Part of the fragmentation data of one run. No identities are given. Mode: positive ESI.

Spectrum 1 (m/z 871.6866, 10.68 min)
strong (>30%): 871.6858
medium (5-30%): 311.2938 312.2960
weak (<5%): 177.1145 313.2916 314.3120 356.3192 573.4490 806.5677 869.6558

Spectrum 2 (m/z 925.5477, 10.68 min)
strong (>30%): 527.2068 542.2274 543.2305 597.2471 627.2553 628.2642 907.5257 908.5414 925.5430
medium (5-30%): 362.1613 380.1743 528.2057 538.2341 539.2418 540.2418 541.2192 551.2421 552.2430 555.2346 569.2379 570.2520 571.2612 583.2681 598.2511 615.2615 629.2663 657.2681 909.5502

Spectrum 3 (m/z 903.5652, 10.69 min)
strong (>30%): 519.2389 520.2459 521.2493 606.2844 607.2864 903.5648
medium (5-30%): 460.2251 461.2300 492.2518 493.2557 505.2242 515.2451 522.2536 533.2556 547.2701 548.2776 549.2824 575.2661 576.2693 593.2745 594.2802 608.2888 635.2881 636.2936 703.3489 885.5551 886.5627 887.5679

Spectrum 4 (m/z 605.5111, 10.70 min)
strong (>30%): 605.5108
weak (<5%): 296.3301 310.2915 437.3246

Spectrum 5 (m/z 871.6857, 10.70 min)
strong (>30%): 871.6852
medium (5-30%): 311.2962 312.2930
weak (<5%): 179.1056 313.3031 558.4379 867.7219 868.6821 869.6180

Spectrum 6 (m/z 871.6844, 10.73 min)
strong (>30%): 871.6840
medium (5-30%): 311.2905
weak (<5%): 208.1114 231.1942 291.2062 312.2656 312.3024 591.4779 655.2393 806.5682 869.6782

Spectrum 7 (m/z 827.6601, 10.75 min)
strong (>30%): 827.6599
weak (<5%): 311.2939 312.2971 313.3015 825.5758

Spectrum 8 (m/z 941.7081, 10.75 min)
strong (>30%): 701.4947 853.6135 854.6171
medium (5-30%): 317.2042 335.2220 377.2687 461.3548 541.3883 589.3850 601.3987 611.4567 629.4728 683.4827 684.4926 702.5092 713.4960 724.5403 725.5177 740.5864 741.5221 741.5953 742.5330 765.5254 766.5273 835.5933 836.6078 923.6894 941.6952

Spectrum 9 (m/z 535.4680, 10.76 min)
strong (>30%): 535.4684
weak (<5%): 284.3304 285.3323

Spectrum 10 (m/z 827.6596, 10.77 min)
strong (>30%): 827.6582
weak (<5%): 133.0907 311.2933 312.2987 313.3015 825.5482

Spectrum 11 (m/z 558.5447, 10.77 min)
strong (>30%): 283.2612 309.2832
medium (5-30%): 133.0993 220.1901 272.2830 283.3185 284.2600 311.3413 477.3017 556.5651

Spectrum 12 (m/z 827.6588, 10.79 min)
strong (>30%): 827.6586
medium (5-30%): 311.2927
weak (<5%): 312.2959 313.3007 535.4739 824.7226 825.5524

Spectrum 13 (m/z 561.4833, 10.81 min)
strong (>30%): 561.4824
weak (<5%): 256.2980 283.2623 284.3296 312.3600 559.5159

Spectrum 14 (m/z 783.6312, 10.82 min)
strong (>30%): 783.6317
medium (5-30%): 184.0744
weak (<5%): 146.9835 185.0804 311.2929 312.2969 313.2982 781.5164 781.5543

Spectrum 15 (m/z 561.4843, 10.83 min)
strong (>30%): 561.4835
weak (<5%): 283.2622

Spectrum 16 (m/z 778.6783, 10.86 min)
strong (>30%): 311.2936
medium (5-30%): 312.2969
weak (<5%): 313.3013 778.6800

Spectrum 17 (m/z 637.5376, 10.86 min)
strong (>30%): 637.5356
medium (5-30%): 634.6883 635.6887
weak (<5%): 155.1102 208.2020 241.9956 270.3220 272.2887 296.3387 311.2964 324.2563 328.3568 338.3777 350.3068 356.3834 382.4098 395.2777 419.2286 495.3892 549.4089 569.4303 607.7921 621.6396 635.3896

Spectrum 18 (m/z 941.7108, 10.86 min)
strong (>30%): 673.4734 701.4991 725.5051 813.5816 814.6022 941.7043
medium (5-30%): 207.0978 305.1423 317.2128 501.3546 533.3729 573.3792 601.4094 645.4549 661.4553 662.4598 683.4879 684.4935 685.4948 699.4926 702.5044 703.4997 726.5119 795.5875 796.5800 812.6130 853.6249 854.6177

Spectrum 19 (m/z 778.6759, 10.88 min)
strong (>30%): 311.2940
medium (5-30%): 312.2977
weak (<5%): 133.0905 146.9834 313.3003 778.6722

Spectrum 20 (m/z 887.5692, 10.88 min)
strong (>30%): 887.5697
weak (<5%): 187.1176 206.0198 268.3046 283.0099 459.2075 473.2252 505.3053 516.2591 517.2515 547.2711 575.2537 575.2843 593.2648 621.1467 740.4244 759.5552 809.5323 827.5306 827.5846 828.5509 829.5208 842.6053 855.5433 869.5439

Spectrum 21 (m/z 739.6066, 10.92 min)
strong (>30%): 739.6067
weak (<5%): 311.2952 312.2971 737.5045

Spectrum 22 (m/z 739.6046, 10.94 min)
strong (>30%): 739.6038
weak (<5%): 311.2921 312.2979 313.2993

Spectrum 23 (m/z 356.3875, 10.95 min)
strong (>30%): 300.3248 354.4091
medium (5-30%): 282.3144 301.3285 310.3486
weak (<5%): 268.2987 311.3532 356.3885

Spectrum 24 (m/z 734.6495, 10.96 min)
strong (>30%): 311.2928
medium (5-30%): 312.2955
weak (<5%): 184.0728 313.2992

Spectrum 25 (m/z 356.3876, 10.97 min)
strong (>30%): 300.3245 354.4089
medium (5-30%): 282.3148 301.3288
weak (<5%): 302.3320 310.3465

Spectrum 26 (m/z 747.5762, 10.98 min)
strong (>30%): 747.5735
medium (5-30%): 184.0762 603.5275 604.5355 635.4481 745.5599
weak (<5%): 164.0100 177.1179 207.0983 221.1048 242.0792 265.2497 266.2564 308.2965 309.2964 339.2872 505.3136 521.3072 523.3187 524.3301 605.5466 606.5482 617.4541 618.4495 633.4421 634.4390 636.4539 743.6362

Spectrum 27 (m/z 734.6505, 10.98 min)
strong (>30%): 311.2939
medium (5-30%): 312.2965
weak (<5%): 184.0788 313.3022

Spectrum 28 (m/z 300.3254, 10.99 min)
strong (>30%): 300.3248
medium (5-30%): 165.0252 200.1055 242.1426 282.2769 282.3130 283.3113 298.3499
weak (<5%): 128.1477 151.0721

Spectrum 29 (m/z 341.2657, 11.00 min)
strong (>30%): 341.2641
medium (5-30%): 132.9962 193.1736 209.0906 225.0777 297.9505 339.3698

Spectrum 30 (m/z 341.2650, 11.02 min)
strong (>30%): 341.2651
medium (5-30%): 161.9745 254.2773 265.0871 279.1276 339.1941

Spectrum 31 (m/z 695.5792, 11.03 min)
strong (>30%): 695.5790
weak (<5%): 311.2925 312.2957 693.4717

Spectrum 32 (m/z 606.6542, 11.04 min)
strong (>30%): 606.6530
medium (5-30%): 296.3327 352.3876
weak (<5%): 125.1378 191.0203 240.1615 251.0999 256.2667 256.3045 267.2666 268.2635 270.3140 282.2863 284.3284 297.3337 300.3177 308.3050 323.3311 324.3341 340.3868 437.2624 587.3972 590.6529 591.6500 603.3733 603.4996 604.6299 604.6753

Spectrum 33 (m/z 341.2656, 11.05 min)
strong (>30%): 341.2666
medium (5-30%): 98.1039
weak (<5%): 170.1972 272.1465 296.3257 339.1870

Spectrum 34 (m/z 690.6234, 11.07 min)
strong (>30%): 311.2938
medium (5-30%): 312.2968
weak (<5%): 313.2989

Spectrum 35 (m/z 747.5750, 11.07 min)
strong (>30%): 604.5366 635.4477 745.5582 747.5737
medium (5-30%): 111.1232 135.1208 149.1349 207.0988 208.1034 247.2420 265.2486 333.2078 339.2870 521.3130 523.3267 589.4532 603.5300 603.5707 604.4771 605.5407 633.4340 634.4242 636.4457
weak (<5%): 95.0913 184.0864 193.1777 340.2942 590.4686

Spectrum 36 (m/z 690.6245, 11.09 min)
strong (>30%): 311.2939
medium (5-30%): 312.2976
weak (<5%): 313.2954

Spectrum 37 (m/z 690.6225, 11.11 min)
strong (>30%): 311.2948
medium (5-30%): 312.2975
weak (<5%): 133.0852

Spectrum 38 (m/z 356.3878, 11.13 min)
strong (>30%): 300.3252 354.4090
medium (5-30%): 282.3160 301.3321 310.3460

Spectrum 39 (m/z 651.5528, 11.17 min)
strong (>30%): 651.5543
weak (<5%): 483.3631 648.7396 649.4474

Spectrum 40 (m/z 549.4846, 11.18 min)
strong (>30%): 549.4835
medium (5-30%): 267.2668 296.3309 356.3881
weak (<5%): 95.0927 123.1218 161.1011 166.0993 211.2073 239.2420 242.2628 242.2842 268.2835 272.2949 284.3354 297.3344 298.3042 298.3483 300.3237 311.3022 338.3219 338.3777 352.4033 381.2907 406.4478 532.5751 534.5823 535.6019

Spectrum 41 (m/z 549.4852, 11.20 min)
strong (>30%): 549.4837
medium (5-30%): 267.2699 296.3297 356.3888
weak (<5%): 97.1081 145.0077 186.1469 244.2629 268.2677 269.2751 270.3140 282.3188 284.3307 285.3303 297.3252 298.2733 298.3011 298.3402 300.3251 310.3428 338.3766 357.3913 394.1657 494.0033 534.6026 535.6040 547.3705

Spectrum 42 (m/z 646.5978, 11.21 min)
strong (>30%): 311.2948
medium (5-30%): 195.1239 312.2963
weak (<5%): 313.3011

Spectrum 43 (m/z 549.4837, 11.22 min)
strong (>30%): 549.4844
medium (5-30%): 267.2693 296.3304 338.3735 356.3882
weak (<5%): 95.0925 104.1119 127.1110 133.0408 153.9908 240.2695 261.1258 268.2621 270.3104 280.2993 281.2874 284.3388 285.3277 294.3234 295.3011 297.3496 300.3248 371.2910 405.4435 419.3320 481.4713 534.5836 547.2560

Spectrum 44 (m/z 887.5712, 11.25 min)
strong (>30%): 887.5693
medium (5-30%): 533.2532 575.2656 593.2740 827.5471 828.5541
weak (<5%): 157.0134 277.2097 283.0224 284.0256 385.3561 473.2427 515.2348 516.2602 517.2588 518.2670 534.2495 547.2620 561.2573 592.2645 594.2747 595.2717 727.4918 829.5422 860.5901 869.5683 871.5685 885.5410

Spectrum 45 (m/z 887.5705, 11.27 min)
strong (>30%): 887.5687
medium (5-30%): 575.2692 593.2704 827.5377 828.5375
weak (<5%): 109.1025 283.0174 311.1773 366.1896 473.2318 515.2513 517.2516 531.2296 532.2470 533.2657 534.2460 574.4493 576.2745 592.2653 594.2968 613.5213 674.5336 724.5957 729.3344 811.5230 827.6082 869.5781 885.5212

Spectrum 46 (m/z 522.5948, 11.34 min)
strong (>30%): 522.5937
medium (5-30%): 268.3006 323.3320 520.5815
weak (<5%): 109.1076 193.0024 197.1321 217.1902 239.2413 256.2991 257.0600 267.2642 269.3021 270.3210 271.3131 272.2811 284.3333 296.3357 297.3350 312.3621 329.3677 338.3778 352.3896 403.2477 503.1883 506.5599 507.5606 520.3723

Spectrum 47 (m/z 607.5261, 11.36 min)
strong (>30%): 607.5268
weak (<5%): 267.2657 284.2978 296.3326 323.3309 352.3943 590.6540 605.4238

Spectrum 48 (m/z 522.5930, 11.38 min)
strong (>30%): 522.5944
medium (5-30%): 270.3188 520.5712
weak (<5%): 107.0883 109.1131 112.1219 140.1458 141.1324 242.2865 267.0618 267.2657 268.2540 268.2993 271.3185 272.2911 284.3325 296.3291 297.3352 298.3481 312.3632 323.3264 333.2156 356.3893 370.3674 424.4122 449.2609 481.2165 506.5707

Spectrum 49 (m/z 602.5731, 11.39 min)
strong (>30%): 311.2934
medium (5-30%): 312.2962
weak (<5%): 313.2986

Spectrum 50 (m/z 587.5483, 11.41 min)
strong (>30%): 587.5461
medium (5-30%): 311.2910
weak (<5%): 114.1311 151.0793 154.1654 177.0900 245.1193 266.3036 284.2971 284.3304 312.2960 313.3023 317.2018 340.3947 365.2464 463.3428 503.3561 557.3525 570.0222 584.5935 585.5313 585.6207

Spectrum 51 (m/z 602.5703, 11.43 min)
strong (>30%): 311.2929
medium (5-30%): 312.2965
weak (<5%): 313.3046

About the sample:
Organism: Trachymyrmex septentrionalis
Acquired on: impact
Sample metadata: treatment: Trichoderma sp. JKS1884; extract: dichloromethane-methanol 2:1
Title: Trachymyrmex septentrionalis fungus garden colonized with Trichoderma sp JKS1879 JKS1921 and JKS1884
